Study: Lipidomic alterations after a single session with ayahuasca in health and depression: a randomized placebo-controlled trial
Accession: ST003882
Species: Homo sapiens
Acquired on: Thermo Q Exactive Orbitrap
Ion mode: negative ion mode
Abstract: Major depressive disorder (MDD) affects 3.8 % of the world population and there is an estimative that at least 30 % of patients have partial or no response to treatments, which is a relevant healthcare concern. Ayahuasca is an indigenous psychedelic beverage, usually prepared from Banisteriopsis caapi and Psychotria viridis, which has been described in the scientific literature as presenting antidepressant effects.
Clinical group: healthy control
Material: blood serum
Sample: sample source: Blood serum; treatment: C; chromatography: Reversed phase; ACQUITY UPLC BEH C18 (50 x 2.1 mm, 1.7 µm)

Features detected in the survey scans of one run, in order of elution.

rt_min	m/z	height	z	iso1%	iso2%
11.80	301.0107	1.9e5	-	-	-
11.80	282.2522	1.7e5	-	-	-
11.81	283.2282	2.7e5	-	-	-
11.81	137.0608	1.9e5	-	-	-
11.81	483.1735	1.8e5	-	-	-
11.81	466.4345	1.8e5	-	-	-
11.81	669.2955	1.6e5	-	-	-
11.82	419.2284	3.8e5	-	-	-
11.82	141.0125	2.4e5	-	-	-
11.82	168.0303	2.0e5	-	-	-
11.82	427.3065	1.8e5	-	-	-
11.84	283.1184	2.6e5	-	-	-
11.84	313.2022	2.1e5	-	-	-
11.84	287.2230	1.4e5	-	-	-
11.85	357.1558	3.1e5	-	-	-
11.85	453.3951	3.0e5	-	-	-
11.85	403.2700	3.0e5	-	-	-
11.85	397.2239	2.0e5	-	-	-
11.85	491.2861	2.0e5	-	-	-
11.85	198.9757	1.8e5	-	-	-
11.85	240.1605	1.6e5	-	-	-
11.85	337.1423	1.5e5	-	-	-
11.86	381.3738	3.2e5	-	-	-
11.86	489.1909	2.2e5	-	-	-
11.86	243.1965	2.0e5	-	-	-
11.86	245.1758	1.8e5	-	-	-
11.87	301.2021	3.6e5	-	-	-
11.87	408.1897	3.5e5	-	-	-
11.87	375.2389	3.4e5	-	-	-
11.87	399.2389	2.8e5	-	-	-
11.87	291.1455	2.8e5	-	-	-
11.87	445.2079	2.7e5	-	-	-
11.87	400.9984	2.4e5	-	-	-
11.87	325.1658	2.2e5	-	-	-
11.87	269.1031	2.1e5	-	-	-
11.87	509.2527	1.8e5	-	-	-
11.87	145.0870	1.7e5	-	-	-
11.89	429.2494	3.1e5	-	-	-
11.89	351.1581	1.9e5	-	-	-
11.89	341.3060	1.7e5	-	-	-
11.90	327.1451	3.1e5	-	-	-
11.90	409.4051	2.8e5	-	-	-
11.90	197.9632	2.5e5	-	-	-
11.90	297.1705	2.5e5	-	-	-
11.90	281.1747	2.2e5	-	-	-
11.90	369.1916	2.2e5	-	-	-
11.90	469.1579	1.8e5	-	-	-
11.90	405.2495	1.5e5	-	-	-
11.91	125.0432	2.9e5	-	-	-
11.91	327.2178	2.6e5	-	-	-
11.91	126.9051	2.1e5	-	-	-
11.91	343.1398	2.0e5	-	-	-
11.91	352.9294	1.7e5	-	-	-
11.92	489.2706	3.2e5	-	-	-
11.92	485.3092	2.4e5	-	-	-
11.92	311.1500	2.4e5	-	-	-
11.92	187.0613	2.3e5	-	-	-
11.92	387.2391	2.1e5	-	-	-
11.92	413.2546	1.9e5	-	-	-
11.92	301.0107	1.7e5	-	-	-
11.93	285.1346	3.6e5	-	-	-
11.93	285.1710	3.2e5	-	-	-
11.93	357.2284	2.9e5	-	-	-
11.93	491.2487	2.7e5	-	-	-
11.93	461.2759	2.7e5	-	-	-
11.93	450.1983	2.6e5	-	-	-
11.93	355.1761	2.4e5	-	-	-
11.93	169.0506	2.2e5	-	-	-
11.93	209.0672	1.9e5	-	-	-
11.93	461.3123	1.9e5	-	-	-
11.93	257.0522	1.9e5	-	-	-
11.93	481.4262	1.7e5	-	-	-
11.93	413.3272	1.6e5	-	-	-
11.94	269.1761	3.6e5	-	-	-
11.94	296.0655	3.5e5	-	-	-
11.94	256.2001	3.1e5	-	-	-
11.94	549.5251	2.9e5	-	-	-
11.94	377.2182	2.8e5	-	-	-
11.94	373.2233	2.6e5	-	-	-
11.94	377.1822	2.3e5	-	-	-
11.94	385.2234	2.2e5	-	-	-
11.94	668.6025	2.2e5	-	-	-
11.94	214.1894	2.0e5	-	-	-
11.96	457.2451	3.4e5	-	-	-
11.96	433.2443	3.0e5	-	-	-
11.96	313.1296	2.8e5	-	-	-
11.96	494.2245	2.7e5	-	-	-
11.96	159.1026	2.5e5	-	-	-
11.96	341.1605	2.4e5	-	-	-
11.96	439.3793	2.2e5	-	-	-
11.96	317.1243	2.2e5	-	-	-
11.96	424.3880	2.1e5	-	-	-
11.96	515.2849	1.9e5	-	-	-
11.96	178.9783	1.9e5	-	-	-
11.96	413.2908	1.8e5	-	-	-
11.97	217.0138	3.1e5	-	-	-
11.97	431.2650	2.9e5	-	-	-
11.97	359.2440	2.8e5	-	-	-
11.97	459.3273	2.8e5	-	-	-
11.97	137.0607	2.4e5	-	-	-
11.97	501.3070	2.2e5	-	-	-
11.97	201.1498	2.1e5	-	-	-
11.98	507.4781	3.4e5	-	-	-
11.98	321.1112	2.5e5	-	-	-
11.98	459.2238	2.5e5	-	-	-
11.98	125.0972	2.3e5	-	-	-
11.98	443.0455	1.9e5	-	-	-
11.99	425.3274	3.0e5	-	-	-
11.99	215.0100	1.5e5	-	-	-
12.01	523.2564	2.2e5	-	-	-
12.01	415.2704	1.8e5	-	-	-
12.02	211.1340	3.9e5	-	-	-
12.02	287.1866	3.4e5	-	-	-
12.02	367.2853	3.4e5	-	-	-
12.02	399.2027	3.2e5	-	-	-
12.02	319.1399	2.8e5	-	-	-
12.02	313.2750	2.6e5	-	-	-
12.02	241.0716	2.6e5	-	-	-
12.02	267.1239	2.2e5	-	-	-
12.02	355.2126	2.1e5	-	-	-
12.02	243.1966	1.9e5	-	-	-
12.02	323.1268	1.9e5	-	-	-
12.02	627.0182	1.8e5	-	-	-
12.03	301.1295	3.8e5	-	-	-
12.03	200.1738	2.7e5	-	-	-
12.03	353.3062	2.7e5	-	-	-
12.03	211.0977	2.4e5	-	-	-
12.03	127.0401	2.4e5	-	-	-
12.03	447.2711	2.3e5	-	-	-
12.03	425.3640	2.3e5	-	-	-
12.03	110.9758	2.2e5	-	-	-
12.03	282.2522	2.2e5	-	-	-
12.03	150.0019	1.8e5	-	-	-
12.04	661.5484	3.7e5	-	-	-
12.04	171.0663	3.7e5	-	-	-
12.04	338.2397	3.4e5	-	-	-
12.04	383.2804	3.3e5	-	-	-
12.04	343.2124	3.0e5	-	-	-
12.04	447.2237	2.8e5	-	-	-
12.04	271.1554	2.7e5	-	-	-
12.04	208.0156	2.6e5	-	-	-
12.04	396.1467	2.5e5	-	-	-
12.04	380.1576	2.4e5	-	-	-
12.04	253.1074	2.4e5	-	-	-
12.04	501.2708	2.2e5	-	-	-
12.04	536.2713	2.2e5	-	-	-
12.04	670.5741	2.1e5	-	-	-
12.04	319.2128	2.1e5	-	-	-
12.04	299.1134	1.9e5	-	-	-
12.06	229.1808	3.5e5	-	-	-
12.06	158.1267	3.1e5	-	-	-
12.06	355.2855	2.7e5	-	-	-
12.06	389.2903	2.2e5	-	-	-
12.07	127.0765	3.6e5	-	-	-
12.07	417.2496	3.5e5	-	-	-
12.07	213.0155	3.2e5	-	-	-
12.07	431.1919	2.4e5	-	-	-
12.07	409.3322	2.3e5	-	-	-
12.07	335.1267	2.2e5	-	-	-
12.07	353.2698	1.8e5	-	-	-
12.07	182.9500	1.6e5	-	-	-
12.08	333.1921	3.3e5	-	-	-
12.08	311.2592	3.1e5	-	-	-
12.08	401.1815	3.1e5	-	-	-
12.08	245.1395	3.0e5	-	-	-
12.08	379.1976	2.7e5	-	-	-
12.08	233.1031	2.1e5	-	-	-
12.08	214.1087	2.0e5	-	-	-
12.08	149.0607	2.0e5	-	-	-
12.08	285.2438	2.0e5	-	-	-
12.08	267.2331	1.9e5	-	-	-
12.09	461.2394	3.8e5	-	-	-
12.09	303.1450	3.7e5	-	-	-
12.09	283.1553	3.2e5	-	-	-
12.09	228.0408	2.6e5	-	-	-
12.09	431.2650	2.5e5	-	-	-
12.09	591.5722	2.3e5	-	-	-
12.09	464.0156	2.0e5	-	-	-
12.09	353.2159	1.9e5	-	-	-
12.09	353.3426	1.8e5	-	-	-
12.09	459.2967	1.7e5	-	-	-
12.09	366.9936	1.6e5	-	-	-
12.09	469.1580	1.6e5	-	-	-
12.10	403.2339	3.9e5	-	-	-
12.10	427.2339	2.6e5	-	-	-
12.10	531.3173	2.6e5	-	-	-
12.10	491.2863	2.3e5	-	-	-
12.10	165.0669	2.0e5	-	-	-
12.10	391.3060	1.6e5	-	-	-
12.11	287.1502	3.4e5	-	-	-
12.11	197.0820	2.8e5	-	-	-
12.11	101.0608	2.4e5	-	-	-
12.11	351.2519	2.4e5	-	-	-
12.11	383.3168	2.3e5	-	-	-
12.13	345.1919	3.7e5	-	-	-
12.13	270.2522	3.7e5	-	-	-
12.13	229.1444	3.6e5	-	-	-
12.13	319.1763	3.6e5	-	-	-
12.13	401.2544	2.6e5	-	-	-
12.13	203.0926	2.5e5	-	-	-
12.14	684.5977	3.8e5	-	-	-
12.14	361.2235	3.4e5	-	-	-
12.14	199.1340	3.3e5	-	-	-
12.14	329.1971	2.7e5	-	-	-
12.14	131.0713	2.6e5	-	-	-
12.14	385.2597	2.6e5	-	-	-
12.14	387.1662	2.6e5	-	-	-
12.14	297.1347	2.4e5	-	-	-
12.14	443.0455	2.2e5	-	-	-
12.14	201.1497	1.9e5	-	-	-
12.15	285.2709	3.8e5	-	-	-
12.15	503.2863	3.2e5	-	-	-
12.15	315.2540	3.1e5	-	-	-
12.15	383.1436	3.0e5	-	-	-
12.15	643.5547	2.8e5	-	-	-
12.15	424.3879	2.2e5	-	-	-
12.15	207.0662	1.8e5	-	-	-
12.16	311.2228	2.7e5	-	-	-
12.16	397.1618	2.2e5	-	-	-
12.17	347.1713	3.8e5	-	-	-
12.17	405.2131	3.3e5	-	-	-
12.17	269.1030	3.1e5	-	-	-
12.17	419.2651	2.9e5	-	-	-
12.17	195.1028	2.6e5	-	-	-
12.17	271.1553	2.5e5	-	-	-
12.17	461.2757	2.4e5	-	-	-
12.17	139.0765	2.4e5	-	-	-
12.17	437.1950	2.3e5	-	-	-
12.17	151.0764	2.0e5	-	-	-
12.17	397.2242	2.0e5	-	-	-
12.17	328.2572	1.7e5	-	-	-
12.19	257.2124	3.8e5	-	-	-
12.19	315.1811	3.7e5	-	-	-
12.19	305.1758	3.5e5	-	-	-
12.19	172.1425	3.3e5	-	-	-
12.19	475.1749	3.1e5	-	-	-
12.19	477.2704	3.0e5	-	-	-
12.19	385.2233	3.0e5	-	-	-
12.19	231.1237	2.6e5	-	-	-
12.19	509.3532	2.6e5	-	-	-
12.19	135.0452	2.3e5	-	-	-
12.19	168.0302	2.0e5	-	-	-
12.19	323.1689	2.0e5	-	-	-
12.19	533.2957	1.8e5	-	-	-
12.19	353.3427	1.7e5	-	-	-
12.20	187.1340	3.2e5	-	-	-
12.20	217.0137	2.7e5	-	-	-
12.20	281.1746	2.0e5	-	-	-
12.20	355.1529	2.0e5	-	-	-
12.20	389.2905	1.7e5	-	-	-
12.20	339.1214	1.5e5	-	-	-
12.21	269.1395	2.9e5	-	-	-
12.21	261.1345	2.8e5	-	-	-
12.21	341.2064	2.7e5	-	-	-
12.21	255.1604	2.6e5	-	-	-
12.21	362.9818	2.0e5	-	-	-
12.21	489.1909	2.0e5	-	-	-
12.22	387.2754	2.2e5	-	-	-
12.22	323.0903	1.7e5	-	-	-
12.22	411.3113	1.4e5	-	-	-
12.24	212.1293	3.5e5	-	-	-
12.24	241.1810	3.4e5	-	-	-
12.24	206.9946	3.3e5	-	-	-
12.24	297.1704	2.2e5	-	-	-
12.24	459.2239	2.1e5	-	-	-
12.24	369.1683	2.0e5	-	-	-
12.25	327.1907	3.6e5	-	-	-
12.25	271.1917	3.2e5	-	-	-
12.25	397.3321	2.6e5	-	-	-
12.25	351.2520	2.1e5	-	-	-
12.25	150.0019	1.9e5	-	-	-
12.25	380.1573	1.9e5	-	-	-
12.25	377.9666	1.7e5	-	-	-
12.26	329.2334	3.1e5	-	-	-
12.26	198.1136	3.0e5	-	-	-
12.26	280.9788	1.7e5	-	-	-
12.27	347.2077	2.6e5	-	-	-
12.27	127.0400	2.1e5	-	-	-
12.27	422.2051	1.6e5	-	-	-
12.28	309.1531	2.0e5	-	-	-
12.30	159.1026	2.9e5	-	-	-
12.30	487.2545	2.0e5	-	-	-
12.30	325.1060	1.9e5	-	-	-
12.31	267.1237	2.6e5	-	-	-
12.31	214.1532	2.5e5	-	-	-
12.31	340.2938	2.5e5	-	-	-
12.31	279.1638	2.0e5	-	-	-
12.31	369.2645	1.9e5	-	-	-
12.31	141.0921	1.9e5	-	-	-
12.31	358.9617	1.9e5	-	-	-
12.32	213.0769	2.7e5	-	-	-
12.32	371.2802	2.4e5	-	-	-
12.32	247.1186	2.0e5	-	-	-
12.32	355.2127	1.9e5	-	-	-
12.32	436.1827	1.9e5	-	-	-
12.32	201.1497	1.8e5	-	-	-
12.33	287.0449	2.5e5	-	-	-
12.33	128.0354	2.3e5	-	-	-
12.33	281.0366	1.7e5	-	-	-
12.33	267.1437	1.5e5	-	-	-
12.35	371.2439	1.7e5	-	-	-
12.36	321.1555	2.7e5	-	-	-
12.36	766.5391	2.6e5	-	-	-
12.36	187.0612	2.5e5	-	-	-
12.36	313.2749	2.1e5	-	-	-
12.36	245.1759	2.1e5	-	-	-
12.36	314.1685	2.0e5	-	-	-
12.36	387.2390	2.0e5	-	-	-
12.37	266.1515	3.3e5	-	-	-
12.37	385.1874	3.0e5	-	-	-
12.37	341.1604	2.1e5	-	-	-
12.37	487.2909	2.1e5	-	-	-
12.37	291.1450	2.0e5	-	-	-
12.37	509.2521	1.8e5	-	-	-
12.37	313.2021	1.6e5	-	-	-
12.38	253.1436	2.7e5	-	-	-
12.38	141.0225	2.4e5	-	-	-
12.38	325.1422	2.1e5	-	-	-
12.38	508.2394	2.0e5	-	-	-
12.38	145.0869	1.9e5	-	-	-
12.38	197.1183	1.7e5	-	-	-
12.38	282.2521	1.7e5	-	-	-
12.39	418.2152	2.6e5	-	-	-
12.39	281.1747	2.3e5	-	-	-
12.39	287.9944	2.2e5	-	-	-
12.39	621.0009	2.1e5	-	-	-
12.39	167.0713	1.6e5	-	-	-
12.39	225.1497	1.6e5	-	-	-
12.41	443.2286	2.5e5	-	-	-
12.41	341.3061	2.2e5	-	-	-
12.41	259.0824	2.2e5	-	-	-
12.41	484.3122	1.8e5	-	-	-
12.41	457.9988	1.5e5	-	-	-
12.41	374.1905	1.5e5	-	-	-
12.41	151.0765	1.5e5	-	-	-
12.42	341.2698	3.6e5	-	-	-
12.42	687.5721	3.1e5	-	-	-
12.42	467.2056	2.5e5	-	-	-
12.42	297.1348	2.5e5	-	-	-
12.42	468.3074	2.4e5	-	-	-
12.42	475.2906	2.2e5	-	-	-
12.42	203.1288	2.2e5	-	-	-
12.42	452.2138	2.2e5	-	-	-
12.42	149.0607	2.1e5	-	-	-
12.42	495.4419	2.1e5	-	-	-
12.42	353.1992	2.0e5	-	-	-
12.42	670.5732	1.9e5	-	-	-
12.42	214.1895	1.7e5	-	-	-
12.43	483.1735	2.5e5	-	-	-
12.43	523.2564	2.1e5	-	-	-
12.43	467.3742	2.0e5	-	-	-
12.43	186.0311	1.9e5	-	-	-
12.43	182.9499	1.7e5	-	-	-
12.43	533.2954	1.6e5	-	-	-
12.43	395.3532	1.5e5	-	-	-
12.44	257.1761	2.8e5	-	-	-
12.44	243.0874	2.8e5	-	-	-
12.44	253.1074	2.4e5	-	-	-
12.44	409.3323	2.3e5	-	-	-
12.44	201.1497	1.8e5	-	-	-
12.46	217.0139	2.7e5	-	-	-
12.46	475.1746	2.4e5	-	-	-
12.46	320.1099	2.3e5	-	-	-
12.46	358.9619	2.0e5	-	-	-
12.46	328.1838	1.7e5	-	-	-
12.46	369.1683	1.7e5	-	-	-
12.46	297.2071	1.7e5	-	-	-
12.46	275.1138	1.5e5	-	-	-
12.47	385.2232	2.8e5	-	-	-
12.47	216.9945	2.3e5	-	-	-
12.47	293.0798	2.3e5	-	-	-
12.47	101.0608	1.9e5	-	-	-
12.47	317.0368	1.9e5	-	-	-
12.47	438.1981	1.7e5	-	-	-
12.48	360.0167	2.7e5	-	-	-
12.48	343.1399	2.6e5	-	-	-
12.48	469.1577	1.7e5	-	-	-
12.49	125.9948	2.8e5	-	-	-
12.49	315.2540	2.7e5	-	-	-
12.49	243.1965	2.1e5	-	-	-
12.49	353.0137	1.9e5	-	-	-
12.49	141.0124	1.7e5	-	-	-
12.50	473.2817	3.1e5	-	-	-
12.52	494.2244	2.5e5	-	-	-
12.52	317.1242	2.1e5	-	-	-
12.52	347.2077	1.8e5	-	-	-
12.52	125.0431	1.8e5	-	-	-
12.53	394.1736	3.5e5	-	-	-
12.53	133.9918	3.3e5	-	-	-
12.53	311.1269	3.0e5	-	-	-
12.53	561.3265	2.6e5	-	-	-
12.53	776.6148	2.4e5	-	-	-
12.53	131.0713	2.2e5	-	-	-
12.53	165.0669	2.2e5	-	-	-
12.53	352.2129	2.0e5	-	-	-
12.53	387.2389	1.9e5	-	-	-
12.53	329.1969	1.9e5	-	-	-
12.53	341.2063	1.5e5	-	-	-
12.54	337.2059	2.5e5	-	-	-
12.54	517.3012	2.4e5	-	-	-
